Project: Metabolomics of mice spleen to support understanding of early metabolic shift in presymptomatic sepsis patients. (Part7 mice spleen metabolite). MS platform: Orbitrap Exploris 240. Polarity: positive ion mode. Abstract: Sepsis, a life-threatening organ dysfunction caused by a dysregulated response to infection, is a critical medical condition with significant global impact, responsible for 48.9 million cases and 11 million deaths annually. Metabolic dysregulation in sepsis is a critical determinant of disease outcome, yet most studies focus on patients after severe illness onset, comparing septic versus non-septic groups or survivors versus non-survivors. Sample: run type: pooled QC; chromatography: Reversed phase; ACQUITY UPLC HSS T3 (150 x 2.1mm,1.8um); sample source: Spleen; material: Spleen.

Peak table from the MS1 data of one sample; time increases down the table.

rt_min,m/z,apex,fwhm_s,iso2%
6.28,754.766,6.9e5,3,-
6.28,565.825,6.3e5,3,-
6.28,527.282,6.2e5,3,-
6.28,754.098,5.8e5,3,-
6.28,842.772,4.9e5,3,-
6.28,209.138,4.6e5,3,-
6.28,797.085,4.5e5,3,-
6.28,632.081,4.1e5,3,-
6.28,447.229,4.0e5,3,-
6.28,401.239,3.2e5,3,-
6.29,757.419,2.9e6,3,-
6.29,643.301,2.6e6,3,-
6.29,555.314,1.4e6,3,-
6.29,70.257,1.2e6,2,-
6.29,641.856,7.8e5,3,-
6.29,303.095,7.8e5,3,-
6.29,568.567,7.7e5,3,-
6.29,659.269,7.6e5,3,-
6.29,451.267,7.5e5,3,-
6.29,397.244,7.1e5,5,-
6.29,496.573,6.7e5,3,-
6.29,498.293,6.6e5,3,-
6.29,573.817,6.3e5,4,-
6.29,515.355,5.8e5,4,-
6.29,641.604,5.8e5,3,-
6.29,438.714,5.5e5,3,-
6.29,423.260,5.4e5,3,-
6.30,761.364,2.0e6,3,-
6.30,527.355,1.3e6,3,-
6.30,507.912,1.3e6,3,-
6.30,777.332,1.1e6,3,-
6.30,561.319,1.0e6,3,-
6.30,518.558,8.2e5,3,-
6.30,315.132,7.3e5,3,-
6.30,520.964,6.0e5,3,-
6.30,786.431,4.4e5,3,-
6.30,643.378,4.0e5,3,-
6.30,227.175,3.6e5,5,-
6.30,788.826,3.0e5,3,-
6.31,324.190,1.4e6,7,-
6.31,441.788,9.7e5,4,-
6.31,403.714,9.5e5,3,-
6.31,430.302,7.9e5,3,-
6.31,743.458,6.1e5,3,-
6.31,358.208,5.8e5,3,-
6.31,346.713,4.7e5,3,-
6.32,467.562,2.7e6,3,-
6.32,213.160,2.0e6,3,-
6.32,330.142,1.7e6,3,-
6.32,532.371,1.7e6,3,-
6.32,658.690,1.4e6,3,-
6.32,552.337,1.2e6,3,-
6.32,496.276,1.1e6,3,-
6.32,132.102,1.1e6,3,-
6.32,331.095,9.3e5,3,-
6.32,185.165,8.1e5,3,-
6.32,269.126,8.0e5,3,-
6.32,538.323,7.0e5,3,-
6.32,528.293,5.9e5,3,-
6.32,477.250,4.9e5,3,-
6.32,687.369,4.7e5,3,-
6.32,456.318,3.4e5,5,-
6.32,548.269,3.3e5,3,-
6.33,267.134,2.9e6,3,-
6.33,467.286,2.4e6,2,-
6.33,295.165,2.2e6,3,-
6.33,381.729,1.8e6,3,-
6.33,665.321,1.7e6,3,-
6.33,492.298,1.5e6,3,-
6.33,527.892,1.4e6,3,-
6.33,665.109,1.2e6,3,-
6.33,664.858,1.1e6,3,-
6.33,886.476,1.0e6,3,-
6.33,187.108,9.3e5,5,-
6.33,528.093,9.3e5,3,-
6.33,316.223,7.8e5,3,-
6.33,673.343,7.7e5,2,-
6.33,467.225,7.7e5,3,-
6.33,908.979,7.6e5,3,-
6.33,766.110,7.6e5,3,-
6.33,673.093,7.5e5,3,-
6.33,527.692,7.1e5,3,-
6.33,886.810,6.2e5,3,-
6.33,672.843,5.7e5,3,-
6.33,477.790,5.6e5,3,-
6.33,897.123,5.5e5,3,-
6.33,73.319,5.3e5,3,-
6.33,338.148,5.0e5,5,-
6.33,73.263,4.6e5,3,-
6.33,599.376,4.5e5,4,-
6.33,727.383,4.3e5,5,-
6.33,727.585,4.2e5,3,-
6.33,574.835,4.2e5,3,-
6.35,443.883,2.4e6,3,-
6.35,681.121,2.2e6,3,-
6.35,574.641,2.2e6,3,-
6.35,452.730,1.9e6,3,-
6.35,729.350,1.7e6,3,-
6.35,269.095,1.5e6,3,-
6.35,781.771,1.4e6,3,-
6.35,259.105,1.4e6,3,-
6.35,836.416,1.2e6,3,-
6.35,353.722,1.2e6,3,-
6.35,907.825,1.2e6,3,-
6.35,486.569,1.2e6,3,-
6.35,586.831,6.8e5,3,-
6.35,690.709,6.3e5,3,-
6.35,475.278,5.3e5,3,-
6.35,330.202,4.8e5,4,-
6.35,538.285,4.2e5,2,-
6.36,397.261,2.2e6,3,-
6.36,130.159,2.0e6,3,-
6.36,292.129,1.9e6,3,-
6.36,546.267,1.7e6,3,-
6.36,693.831,1.6e6,3,-
6.36,481.751,1.3e6,3,-
6.36,462.890,1.0e6,3,-
6.36,199.144,1.0e6,3,-
6.36,699.382,9.6e5,3,-
6.36,843.792,8.9e5,3,-
6.36,393.213,7.3e5,3,-
6.36,698.881,6.5e5,3,-
6.36,844.461,5.6e5,3,-
6.36,417.217,4.5e5,4,-
6.36,545.297,4.0e5,3,-
6.36,564.796,3.5e5,3,-
6.36,385.245,3.1e5,3,-
6.37,414.872,2.9e6,3,-
6.37,517.269,2.6e6,3,-
6.37,662.867,2.4e6,3,-
6.37,621.805,2.3e6,3,-
6.37,327.201,1.5e6,3,-
6.37,627.833,8.8e5,3,-
6.37,699.131,8.6e5,3,-
6.37,839.120,5.9e5,3,-
6.37,622.992,5.6e5,3,-
6.37,883.488,5.1e5,3,-
6.37,530.896,4.5e5,3,-
6.37,503.325,3.6e5,3,-
6.37,419.226,3.5e5,3,-
6.37,630.093,3.0e5,3,-
6.38,319.140,2.2e6,3,-
6.38,287.137,1.1e6,3,-
6.38,657.430,8.8e5,3,-
6.38,728.466,5.4e5,3,-
6.38,341.122,4.4e5,3,-
6.38,261.144,3.7e5,2,-
6.39,582.775,2.4e6,3,-
6.39,333.156,1.9e6,3,-
6.39,188.152,1.7e6,3,-
6.39,433.879,1.5e6,3,-
6.39,483.293,1.5e6,3,-
6.39,723.732,1.3e6,3,-
6.39,272.186,1.1e6,3,-
6.39,384.549,1.0e6,3,-
6.39,404.193,1.0e6,3,-
6.39,684.876,9.5e5,3,-
6.39,262.119,7.2e5,3,-
6.39,235.111,6.3e5,3,-
6.39,495.769,6.3e5,3,-
6.39,512.918,5.4e5,2,-
6.39,684.626,5.3e5,3,-
6.39,768.372,5.2e5,3,-
6.39,253.164,4.9e5,3,-
6.40,471.301,1.1e6,3,-
6.40,332.218,9.0e5,3,-
6.40,736.713,7.9e5,3,-
6.40,801.423,7.5e5,3,-
6.40,811.450,7.3e5,3,-
6.40,601.570,7.3e5,3,-
6.40,734.118,7.0e5,3,-
6.40,601.319,6.6e5,3,-
6.40,354.200,5.1e5,3,-
6.40,756.082,4.9e5,3,-
6.40,760.403,3.9e5,2,-
6.41,202.084,2.0e6,3,-
6.41,576.913,1.6e6,3,-
6.41,577.113,1.4e6,3,-
6.41,960.516,1.3e6,3,-
6.41,121.065,1.2e6,3,-
6.41,576.712,1.2e6,3,-
6.41,726.385,1.2e6,3,-
6.41,439.267,1.1e6,3,-
6.41,583.351,9.0e5,3,-
6.41,131.049,8.4e5,3,-
6.41,581.790,8.2e5,3,-
6.41,726.133,7.0e5,3,-
6.41,458.309,6.3e5,3,-
6.41,734.368,6.0e5,3,-
6.41,577.514,4.7e5,3,-
6.41,612.339,4.3e5,3,-
6.41,346.234,3.5e5,4,-
6.41,722.863,3.4e5,3,-
6.41,188.071,2.9e5,3,-
6.42,692.361,2.1e6,3,-
6.42,306.145,2.1e6,4,-
6.42,149.074,1.9e6,3,-
6.42,301.119,1.8e6,3,-
6.42,261.127,1.4e6,5,-
6.42,413.761,1.3e6,3,-
6.42,279.137,1.2e6,3,-
6.42,590.311,4.0e5,5,-
6.43,371.229,1.8e6,3,-
6.43,412.259,1.2e6,3,-
6.43,594.022,1.2e6,2,-
6.43,402.233,8.6e5,3,-
6.43,393.211,8.1e5,3,-
6.43,366.202,6.5e5,5,-
6.43,326.207,4.9e5,4,-
6.43,726.757,3.4e5,3,-
6.45,877.205,2.0e6,3,-
6.45,317.147,1.3e6,3,-
6.45,390.740,1.1e6,3,-
6.45,672.010,1.1e6,3,-
6.45,717.838,9.1e5,3,-
6.45,876.703,9.0e5,3,-
6.45,514.731,8.1e5,2,-
6.45,347.171,6.9e5,3,-
6.45,702.166,6.7e5,2,-
6.45,653.318,6.6e5,3,-
6.45,512.584,6.4e5,4,-
6.45,580.117,4.5e5,3,-
6.45,647.115,4.1e5,3,-
6.46,530.273,2.7e6,3,-
6.46,234.134,2.5e6,3,-
6.46,202.078,2.5e6,7,-
6.46,724.393,2.4e6,3,-
6.46,876.954,2.0e6,3,-
6.46,303.131,1.5e6,3,-
6.46,724.142,1.5e6,3,-
6.46,742.897,1.4e6,3,-
6.46,85.440,1.4e6,3,-
6.46,742.647,1.4e6,3,-
6.46,763.398,9.9e5,3,-
6.46,742.394,9.5e5,3,-
6.46,642.666,8.5e5,3,-
6.46,203.086,7.7e5,6,-
6.46,705.389,6.8e5,3,-
6.46,729.887,6.2e5,3,-
6.46,85.326,5.8e5,3,-
6.46,579.716,5.7e5,3,-
6.46,701.966,5.5e5,3,-
6.46,743.148,4.9e5,3,-
6.46,498.283,4.3e5,3,-
6.46,81.070,4.3e5,3,-
6.46,736.856,3.8e5,3,-
6.47,554.330,2.7e6,3,-
6.47,596.834,2.2e6,3,-
6.47,596.584,1.7e6,3,-
6.47,644.340,1.4e6,4,-
6.47,652.854,1.4e6,4,-
6.47,421.256,1.2e6,3,-
6.47,316.223,8.0e5,3,-
6.47,650.308,7.7e5,3,-
6.47,334.140,7.4e5,3,-
6.47,494.259,7.2e5,3,-
6.47,600.823,6.7e5,3,-
6.47,579.916,6.2e5,3,-
6.47,491.575,5.5e5,3,-
6.47,583.377,5.1e5,5,-
6.47,609.338,3.5e5,3,-
6.47,420.710,3.2e5,3,-
6.47,655.332,3.0e5,5,-
6.48,567.290,1.5e6,3,-
6.48,818.789,1.2e6,3,-
6.48,726.376,7.3e5,3,-
6.48,583.835,6.9e5,3,-
6.48,324.155,6.4e5,3,-
6.48,346.137,6.3e5,3,-
6.48,718.880,5.2e5,3,-
6.48,467.895,4.8e5,3,-
6.48,71.036,4.5e5,3,-
6.48,777.776,4.3e5,3,-
6.48,584.085,4.0e5,3,-
6.48,751.639,3.1e5,3,-
6.49,573.817,2.8e6,3,-
6.49,314.090,2.3e6,3,-
6.49,520.314,2.1e6,3,-
6.49,573.243,1.6e6,3,-
6.49,159.092,1.4e6,3,-
6.49,595.663,9.7e5,3,-
6.49,185.128,9.5e5,3,-
6.49,769.153,6.2e5,3,-
6.49,117.070,5.9e5,4,-
6.49,513.275,5.5e5,3,-
6.49,850.431,5.3e5,3,-
6.49,170.060,5.2e5,3,-
6.49,671.400,5.1e5,3,-
6.49,636.860,4.9e5,3,-
6.49,553.778,4.5e5,3,-
6.49,249.127,4.0e5,4,-
6.49,612.321,3.9e5,4,-
6.49,440.251,3.5e5,3,-
6.50,458.309,2.4e6,3,-
6.50,748.135,1.8e6,3,-
6.50,748.385,1.4e6,3,-
6.50,538.269,1.2e6,3,-
6.50,356.161,1.2e6,3,-
6.50,559.672,8.4e5,3,-
6.50,732.368,8.1e5,3,-
6.50,688.844,7.9e5,3,-
6.50,597.882,6.9e5,3,-
6.50,585.830,5.6e5,3,-
6.50,848.476,5.0e5,3,-
6.50,769.404,4.3e5,3,-
6.50,683.375,3.9e5,3,-
6.50,205.083,3.7e5,3,-
6.50,150.058,3.0e5,3,-
6.51,528.936,2.5e6,3,-
6.51,227.175,2.4e6,3,-
6.51,646.034,2.2e6,3,-
6.51,569.377,1.6e6,3,-
6.51,373.281,1.6e6,3,-
6.51,776.103,1.0e6,3,-
6.51,600.337,1.0e6,3,-
6.51,747.884,9.1e5,3,-
6.51,657.323,8.1e5,3,-
6.51,792.900,7.7e5,3,-
6.51,632.728,7.1e5,4,-
6.51,748.636,6.8e5,4,-
6.51,316.127,6.7e5,3,-
6.51,421.212,6.2e5,3,-
6.51,104.053,5.2e5,3,-
6.51,674.404,4.4e5,3,-
6.51,799.781,4.3e5,3,-
6.51,393.693,3.6e5,3,-
6.51,420.256,3.2e5,3,-
6.51,772.903,3.0e5,5,-
6.52,387.260,2.7e6,3,-
6.52,401.287,2.3e6,3,-
6.52,309.145,2.0e6,3,-
6.52,790.661,1.3e6,4,-
6.52,790.911,1.1e6,4,-
6.52,320.124,9.4e5,3,-
6.52,540.282,9.0e5,3,-
6.52,823.460,7.9e5,3,-
6.52,790.411,6.3e5,4,-
6.52,409.242,6.3e5,3,-
6.52,632.931,5.8e5,3,-
6.52,666.430,4.8e5,3,-
6.52,472.800,4.5e5,3,-
6.52,632.529,4.4e5,3,-
6.52,794.164,4.3e5,3,-
6.52,527.290,4.1e5,3,-
6.52,355.901,3.7e5,3,-
6.52,635.533,3.1e5,3,-
6.53,533.348,1.5e6,3,-
6.53,166.086,1.4e6,3,-
6.53,618.349,1.0e6,3,-
6.53,618.098,1.0e6,3,-
6.53,72.081,9.0e5,5,-
6.53,666.097,9.0e5,3,-
6.53,446.260,7.1e5,3,-
6.53,551.688,6.1e5,3,-
6.53,571.962,5.8e5,3,-
6.53,837.428,5.1e5,3,-
6.53,174.149,5.0e5,3,-
6.53,776.663,4.1e5,3,-
6.53,324.190,3.9e5,4,-
6.53,487.290,3.1e5,4,-
6.53,898.104,3.0e5,3,-
6.53,473.201,2.9e5,5,-
6.54,770.918,2.9e6,3,-
6.54,642.833,2.2e6,3,-
6.54,614.076,2.0e6,3,-
6.54,770.668,2.0e6,3,-
6.54,642.583,1.5e6,3,-
6.54,451.219,1.4e6,7,-
6.54,613.826,1.3e6,3,-
6.54,616.936,1.1e6,3,-
6.54,694.852,1.0e6,3,-
6.54,617.137,9.5e5,3,-
6.54,818.098,8.4e5,3,-
6.54,702.587,7.1e5,3,-
6.54,856.440,6.6e5,3,-
6.54,694.603,6.5e5,3,-
6.54,392.218,6.2e5,3,-
6.54,617.337,6.2e5,3,-
6.54,717.705,6.1e5,3,-
6.54,616.735,5.6e5,3,-
6.54,837.177,5.6e5,3,-
6.54,76.596,5.5e5,3,-
6.54,528.683,5.3e5,3,-
6.54,449.239,5.3e5,3,-
6.54,285.205,5.3e5,3,-
6.54,702.838,5.1e5,3,-
6.54,528.883,4.9e5,3,-
6.54,674.081,4.7e5,3,-
6.54,334.732,4.4e5,3,-
6.54,665.846,4.4e5,3,-
6.54,76.624,4.0e5,3,-
6.54,887.459,3.9e5,3,-
6.54,673.829,3.9e5,3,-
6.54,695.353,3.4e5,3,-
6.54,471.221,3.1e5,3,-
6.55,164.074,1.3e6,3,-
6.55,320.161,1.2e6,4,-
6.55,631.717,9.6e5,3,-
6.55,381.724,7.0e5,3,-
6.55,485.251,6.6e5,3,-
